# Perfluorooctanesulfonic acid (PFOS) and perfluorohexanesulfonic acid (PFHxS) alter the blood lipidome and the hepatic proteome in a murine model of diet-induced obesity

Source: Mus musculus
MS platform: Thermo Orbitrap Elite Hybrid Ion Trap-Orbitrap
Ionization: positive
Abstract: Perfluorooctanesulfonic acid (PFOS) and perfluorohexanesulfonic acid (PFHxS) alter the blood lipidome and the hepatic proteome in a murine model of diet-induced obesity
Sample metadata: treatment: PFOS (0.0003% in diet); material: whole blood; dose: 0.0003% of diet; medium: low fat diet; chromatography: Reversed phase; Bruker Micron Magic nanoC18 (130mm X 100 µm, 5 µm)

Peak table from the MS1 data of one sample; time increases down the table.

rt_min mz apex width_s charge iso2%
5.42 523.114 8.2e2 37 - -
5.42 395.062 7.2e2 19 - -
5.44 1334.348 8.8e2 23 - -
5.44 433.889 7.8e2 31 - -
5.49 850.251 1.0e4 17 1 55
5.49 815.214 6.2e3 17 1 48
5.49 1147.326 5.9e3 18 1 51
5.49 999.289 3.5e3 19 1 56
5.49 998.288 3.2e3 19 - -
5.49 1294.363 2.2e3 18 - -
5.49 776.580 1.8e3 11 - -
5.49 1080.263 1.2e3 29 - -
5.49 790.559 1.2e3 11 - -
5.49 804.610 1.1e3 15 - -
5.49 852.230 9.3e2 21 - -
5.49 1130.315 9.1e2 17 - -
5.49 628.194 8.1e2 42 - -
5.49 1151.281 8.1e2 22 1 -
5.49 669.155 7.2e2 23 - -
5.49 1369.384 7.1e2 12 - -
5.55 1072.307 1.1e4 19 1 82
5.55 1146.325 5.1e3 20 - -
5.55 1220.345 4.8e3 15 1 108
5.55 1295.364 2.9e3 15 1 -
5.55 889.232 2.6e3 19 1 61
5.55 924.269 2.1e3 17 - -
5.55 909.240 1.1e3 17 - -
5.55 547.118 8.9e2 12 - -
5.55 1264.325 7.5e2 18 - -
5.55 1151.325 7.1e2 19 - -
5.57 1037.270 1.2e4 19 1 88
5.57 1111.288 7.2e3 19 1 -
5.57 1185.307 5.9e3 19 1 96
5.57 963.251 5.0e3 18 1 63
5.57 1260.327 4.3e3 17 1 79
5.57 1259.326 3.4e3 14 - -
5.57 855.206 2.4e3 21 1 -
5.57 1078.262 2.0e3 19 - -
5.57 1077.262 1.8e3 19 - -
5.57 1298.363 1.3e3 33 - -
